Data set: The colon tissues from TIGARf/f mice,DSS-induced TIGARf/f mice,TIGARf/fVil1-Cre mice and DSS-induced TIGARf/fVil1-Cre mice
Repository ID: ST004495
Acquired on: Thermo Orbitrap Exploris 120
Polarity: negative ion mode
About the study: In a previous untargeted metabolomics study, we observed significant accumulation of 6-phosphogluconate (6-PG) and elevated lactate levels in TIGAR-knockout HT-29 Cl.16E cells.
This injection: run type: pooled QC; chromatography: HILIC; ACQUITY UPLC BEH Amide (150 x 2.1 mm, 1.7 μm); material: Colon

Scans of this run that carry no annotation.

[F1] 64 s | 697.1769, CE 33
[59.0138]=41
[61.9885]=9
[100.0867]=3
[201.0712]=4
[202.0788]=100
[203.0868]=48
[283.2659]=4
[604.2399]=4

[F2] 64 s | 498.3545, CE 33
[59.0138]=6
[61.9883]=98
[201.0711]=4
[202.0542]=4
[202.0788]=100
[202.1035]=4
[203.0866]=54

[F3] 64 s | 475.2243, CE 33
[59.0138]=51
[61.9883]=12
[74.9762]=3
[146.9654]=9
[166.0911]=3
[189.1289]=21
[201.0696]=5
[202.0788]=100
[203.0864]=51
[205.1601]=8
[311.1696]=8
[459.2302]=9

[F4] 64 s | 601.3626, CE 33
[61.9885]=8
[96.9604]=6
[202.0788]=100
[203.0864]=50
[601.3644]=26

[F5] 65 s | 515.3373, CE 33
[59.0138]=76
[61.9883]=17
[171.1389]=5
[195.1392]=3
[202.0788]=100
[203.0867]=54
[253.1421]=4
[515.3450]=6

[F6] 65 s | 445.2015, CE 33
[59.0138]=100
[202.0788]=12
[203.0860]=7
[355.1677]=15
[363.3254]=4
[385.1779]=14
[445.1987]=18

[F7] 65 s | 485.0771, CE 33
[59.0138]=65
[61.9883]=11
[141.0165]=7
[195.1389]=11
[202.0788]=100
[202.1027]=3
[203.0859]=56
[239.1289]=9
[321.1318]=10

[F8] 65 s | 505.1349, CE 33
[59.0138]=100
[61.9884]=6
[172.9588]=4
[202.0788]=67
[203.0865]=32

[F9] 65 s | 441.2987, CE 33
[59.0138]=21
[61.9883]=12
[96.9601]=5
[176.9301]=3
[201.0721]=3
[202.0788]=63
[202.1033]=2
[203.0865]=32
[231.1919]=2
[245.1546]=2
[359.2946]=75
[384.2324]=5
[441.3018]=100

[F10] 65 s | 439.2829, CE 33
[59.0139]=45
[61.9884]=5
[78.9591]=5
[202.0788]=86
[203.0861]=40
[313.2896]=6
[357.2796]=46
[379.2975]=11
[439.2823]=100

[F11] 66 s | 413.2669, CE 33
[59.0138]=20
[202.0788]=9
[203.0866]=4
[287.2739]=2
[331.2644]=77
[413.2671]=100

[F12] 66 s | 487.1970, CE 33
[59.0138]=100
[61.9883]=16
[116.9286]=5
[146.9659]=8
[202.0788]=50
[203.0868]=22

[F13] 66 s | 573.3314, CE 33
[56.0134]=3
[59.0137]=3
[61.9885]=11
[96.9602]=8
[202.0539]=3
[202.0788]=100
[203.0864]=49
[223.0268]=4
[331.2662]=6
[491.2037]=3
[573.3300]=38

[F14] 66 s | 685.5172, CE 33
[59.0138]=3
[61.9884]=5
[146.9660]=2
[202.0788]=44
[202.1031]=2
[203.0862]=21
[281.2507]=2
[305.2481]=8
[329.2500]=3
[331.2642]=61
[331.3148]=2
[685.5165]=100

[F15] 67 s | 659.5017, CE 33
[59.0137]=4
[61.9883]=8
[146.9666]=2
[202.0788]=68
[203.0866]=38
[276.0050]=2
[283.2671]=3
[303.2307]=5
[304.2372]=3
[305.2485]=30
[306.2512]=3
[307.2623]=4
[329.2496]=6
[331.2642]=27
[333.2733]=2
[545.0611]=2
[607.6576]=3
[613.7355]=2
[659.4999]=100

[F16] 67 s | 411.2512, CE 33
[59.0138]=26
[61.9883]=4
[85.0043]=5
[202.0788]=69
[203.0865]=36
[285.2576]=7
[293.1750]=5
[329.2486]=56
[411.2505]=100

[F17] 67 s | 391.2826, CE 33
[59.0138]=18
[61.9883]=88
[85.0042]=5
[202.0788]=100
[203.0863]=56
[309.2799]=27
[391.2842]=28

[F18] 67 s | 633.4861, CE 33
[59.0139]=1
[61.9884]=2
[202.0788]=17
[203.0864]=9
[281.2485]=7
[303.2327]=10
[304.2366]=4
[305.2482]=31
[306.2522]=4
[307.2628]=9
[329.2486]=5
[633.4841]=100

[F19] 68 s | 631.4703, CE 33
[59.0137]=2
[61.9884]=1
[202.0788]=17
[202.1033]=1
[203.0863]=9
[259.2425]=3
[279.2339]=1
[281.2480]=4
[303.2328]=22
[304.2360]=6
[305.2477]=21
[325.1830]=1
[327.2330]=2
[631.4676]=100

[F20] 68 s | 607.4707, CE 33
[59.0138]=2
[202.0788]=14
[203.0863]=7
[259.2434]=3
[279.2321]=2
[281.2486]=29
[283.2652]=2
[303.2331]=31
[305.2467]=2
[607.4701]=100

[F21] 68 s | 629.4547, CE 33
[59.0138]=2
[69.9406]=4
[202.0788]=15
[203.0865]=8
[259.2428]=4
[279.2321]=2
[303.2328]=44
[629.4543]=100

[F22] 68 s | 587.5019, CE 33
[61.9883]=2
[202.0788]=17
[203.0867]=10
[279.2322]=2
[280.2372]=2
[281.2484]=47
[282.2524]=1
[283.2640]=40
[284.2679]=2
[587.5006]=100

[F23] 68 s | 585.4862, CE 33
[65.0550]=4
[202.0788]=12
[203.0867]=6
[279.2330]=42
[281.2486]=14
[283.2642]=36
[585.4860]=100

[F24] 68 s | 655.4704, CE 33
[59.0139]=4
[61.9886]=4
[201.0714]=2
[202.0788]=31
[202.1034]=1
[203.0863]=16
[229.1973]=1
[255.2336]=3
[259.2404]=1
[279.2325]=2
[283.2436]=3
[284.2453]=1
[285.2571]=2
[303.2328]=10
[304.2367]=4
[305.2465]=10
[327.2331]=14
[328.2374]=2
[329.2485]=5
[337.2382]=1
[557.4544]=2
[655.4659]=100

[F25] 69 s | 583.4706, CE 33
[61.9886]=5
[202.0788]=59
[203.0868]=29
[255.2331]=9
[277.2173]=2
[279.2335]=25
[280.2356]=4
[281.2489]=26
[283.2640]=2
[304.2378]=3
[305.2487]=13
[583.4694]=100

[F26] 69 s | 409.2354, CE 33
[59.0138]=18
[202.0788]=15
[203.0866]=7
[229.1970]=2
[283.2431]=11
[283.2804]=1
[327.2331]=30
[409.2360]=100

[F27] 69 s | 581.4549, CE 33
[59.0138]=2
[61.9883]=3
[146.9662]=2
[161.1479]=1
[180.9924]=1
[202.0788]=38
[203.0867]=19
[255.2330]=29
[259.2432]=2
[279.2325]=10
[303.2331]=32
[303.2779]=1
[581.4549]=100

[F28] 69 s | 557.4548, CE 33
[61.9404]=5
[61.9883]=2
[202.0788]=22
[203.0863]=11
[255.2329]=50
[279.2327]=53
[557.4543]=100

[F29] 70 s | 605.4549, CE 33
[59.0139]=4
[61.9882]=6
[169.1014]=3
[201.0714]=4
[202.0788]=100
[202.1029]=4
[203.0865]=51
[255.2330]=48
[256.2366]=32
[283.2430]=9
[284.2475]=9
[327.2308]=14
[328.2366]=20
[358.7934]=3

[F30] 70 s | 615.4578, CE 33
[59.0138]=11
[202.0788]=13
[203.0869]=6
[255.2329]=100
[337.2359]=49
[533.4546]=55
[615.4581]=42
